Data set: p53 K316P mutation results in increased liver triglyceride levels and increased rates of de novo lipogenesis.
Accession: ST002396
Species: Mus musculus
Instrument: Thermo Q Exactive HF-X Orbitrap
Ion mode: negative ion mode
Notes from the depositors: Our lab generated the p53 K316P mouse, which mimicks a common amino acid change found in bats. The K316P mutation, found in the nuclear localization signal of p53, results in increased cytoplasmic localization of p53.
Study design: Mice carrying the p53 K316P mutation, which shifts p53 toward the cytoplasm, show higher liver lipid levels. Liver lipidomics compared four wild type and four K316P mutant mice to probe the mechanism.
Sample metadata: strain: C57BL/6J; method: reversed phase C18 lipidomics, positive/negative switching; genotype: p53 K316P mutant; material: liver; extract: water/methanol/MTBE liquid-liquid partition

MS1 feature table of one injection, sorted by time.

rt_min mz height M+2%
14.22 1517.968 2.1e5 -
14.22 475.001 1.4e5 -
14.22 744.556 1.4e5 -
14.22 482.989 1.3e5 -
14.22 257.004 1.3e5 -
14.22 377.087 1.3e5 -
14.22 288.991 1.2e5 -
14.22 555.008 1.2e5 -
14.22 328.984 1.1e5 -
14.22 427.001 1.0e5 -
14.22 491.015 9.7e4 -
14.22 255.233 9.6e4 -
14.22 547.021 9.2e4 -
14.24 1121.922 6.8e5 24
14.24 1471.962 5.1e5 -
14.24 1799.116 3.3e5 -
14.24 485.280 1.7e5 -
14.24 496.100 1.3e5 -
14.24 1445.947 1.2e5 -
14.24 509.005 1.0e5 -
14.24 533.043 9.5e4 -
14.24 428.997 9.0e4 -
14.24 563.034 9.0e4 -
14.24 503.015 8.8e4 -
14.24 480.992 8.5e4 -
14.26 1035.885 5.6e5 -
14.26 1470.952 3.0e5 -
14.26 927.948 2.8e5 -
14.26 1062.906 1.2e5 -
14.26 398.988 1.1e5 -
14.26 267.144 9.9e4 -
14.26 325.010 9.5e4 -
14.26 500.042 9.1e4 -
14.26 420.992 8.5e4 -
14.26 476.999 8.1e4 -
14.29 954.852 4.2e5 -
14.29 1442.011 1.9e5 -
14.29 381.232 1.7e5 -
14.29 418.995 1.6e5 -
14.29 1495.965 1.3e5 -
14.29 278.987 1.2e5 -
14.29 831.660 1.2e5 -
14.29 1086.882 1.2e5 -
14.29 449.004 1.2e5 -
14.29 828.576 1.1e5 -
14.29 517.011 1.1e5 -
14.29 583.040 1.0e5 -
14.29 540.992 8.7e4 -
14.29 529.306 8.1e4 -
14.31 1009.870 5.2e5 -
14.31 928.836 5.0e5 27
14.31 902.819 3.8e5 -
14.31 1047.840 1.9e5 -
14.31 1415.996 1.7e5 -
14.31 886.555 1.6e5 -
14.31 320.997 1.6e5 -
14.31 268.985 1.3e5 -
14.31 1796.209 1.2e5 -
14.31 298.072 1.1e5 -
14.31 481.030 8.2e4 -
14.31 388.986 8.1e4 -
14.33 549.563 1.5e5 -
14.33 395.013 1.3e5 -
14.33 425.259 1.2e5 -
14.33 509.024 1.1e5 -
14.33 529.011 1.0e5 -
14.33 511.020 9.5e4 -
14.33 411.026 7.9e4 -
14.33 502.995 7.6e4 -
14.36 286.993 1.7e5 -
14.36 385.010 1.4e5 -
14.36 977.783 1.2e5 -
14.36 369.036 1.2e5 -
14.36 342.982 1.1e5 -
14.36 539.034 9.4e4 -
14.36 260.996 9.3e4 -
14.36 344.998 9.0e4 -
14.36 461.024 8.9e4 -
14.36 407.014 8.7e4 -
14.36 446.989 8.4e4 -
14.36 431.032 8.0e4 -
14.36 525.056 8.0e4 -
14.36 389.022 7.8e4 -
14.36 245.004 6.9e4 -
14.38 417.017 1.3e5 -
14.38 283.001 1.2e5 -
14.38 1121.742 1.1e5 -
14.38 409.312 1.0e5 -
14.40 927.767 7.0e5 27
14.40 727.510 3.6e5 -
14.40 235.926 2.0e5 -
14.40 465.017 1.5e5 -
14.40 381.016 1.2e5 -
14.40 403.001 9.8e4 -
14.40 561.037 8.8e4 -
14.42 714.503 6.1e5 -
14.42 669.052 1.4e5 -
14.42 683.044 1.3e5 -
14.42 1143.381 1.3e5 -
14.42 567.028 8.4e4 -
14.45 1431.015 8.6e5 16
14.45 1004.867 4.5e5 -
14.45 218.726 1.9e5 -
14.45 1109.921 1.4e5 -
14.45 521.023 1.2e5 -
14.45 519.027 1.2e5 -
14.45 434.988 1.1e5 -
14.45 337.010 1.1e5 -
14.45 279.006 1.0e5 -
14.45 339.007 9.3e4 -
14.45 372.991 8.2e4 -
14.45 228.947 8.0e4 -
14.45 466.995 6.7e4 -
14.47 1083.907 3.6e5 -
14.47 1484.050 1.2e5 -
14.47 916.834 1.1e5 -
14.47 496.100 1.1e5 -
14.47 243.180 1.0e5 -
14.47 397.029 9.8e4 -
14.49 1457.032 5.5e5 30
14.49 563.578 1.9e5 -
14.49 437.023 1.7e5 -
14.49 433.011 1.6e5 -
14.49 1534.075 1.3e5 -
14.49 396.991 1.3e5 -
14.49 392.998 1.1e5 -
14.49 345.016 9.3e4 -
14.49 275.165 7.6e4 -
14.51 1508.059 5.2e5 50
14.51 1530.042 1.6e5 -
14.51 754.030 1.6e5 -
14.51 864.518 1.3e5 -
14.51 284.997 1.1e5 -
14.51 529.031 1.0e5 -
14.54 341.004 2.1e5 -
14.54 236.996 1.4e5 -
14.54 509.005 1.3e5 -
14.54 363.007 1.3e5 -
14.54 267.144 1.2e5 -
14.54 791.545 1.1e5 -
14.54 497.005 1.1e5 -
14.54 1504.022 1.1e5 -
14.54 648.047 1.0e5 -
14.54 354.982 1.0e5 -
14.54 412.987 9.8e4 -
14.54 491.033 9.7e4 -
14.54 567.008 9.1e4 -
14.54 214.993 8.9e4 -
14.56 1063.917 5.9e5 -
14.56 1424.969 2.1e5 -
14.56 294.183 1.8e5 -
14.56 281.003 1.4e5 -
14.56 1796.211 1.4e5 -
14.56 477.017 1.2e5 -
14.56 456.992 1.0e5 -
14.56 446.989 9.2e4 -
14.56 431.032 7.5e4 -
14.58 956.867 5.7e5 25
14.58 1191.926 2.1e5 -
14.58 581.051 1.2e5 -
14.58 471.026 1.2e5 -
14.58 533.043 1.1e5 -
14.58 310.994 9.2e4 -
14.58 313.010 8.9e4 -
14.58 469.284 8.5e4 -
14.58 480.992 7.8e4 -
14.58 505.050 6.7e4 -
14.58 202.993 6.0e4 -
14.61 1471.960 3.4e5 -
14.61 1469.945 2.8e5 -
14.61 1114.912 2.6e5 -
14.61 425.258 1.9e5 -
14.61 921.827 1.9e5 -
14.61 377.086 1.5e5 -
14.61 360.991 1.5e5 -
14.61 763.512 1.4e5 -
14.61 281.249 1.1e5 -
14.61 367.907 1.1e5 -
14.61 491.014 9.3e4 -
14.61 259.018 8.9e4 -
14.61 483.027 8.6e4 -
14.61 647.673 8.1e4 -
14.63 1696.221 4.3e5 67
14.63 1089.895 2.1e5 -
14.63 1801.119 1.5e5 -
14.63 302.224 1.4e5 -
14.63 794.571 1.4e5 -
14.63 397.011 1.3e5 -
14.63 451.020 1.1e5 -
14.63 279.164 1.1e5 -
14.63 399.026 1.0e5 -
14.63 717.750 9.6e4 -
14.63 443.013 9.3e4 -
14.63 583.040 9.2e4 -
14.63 498.099 7.5e4 -
14.63 289.010 7.1e4 -
14.65 862.538 1.4e5 -
14.65 835.534 1.4e5 -
14.65 280.985 1.3e5 -
14.65 389.005 1.3e5 -
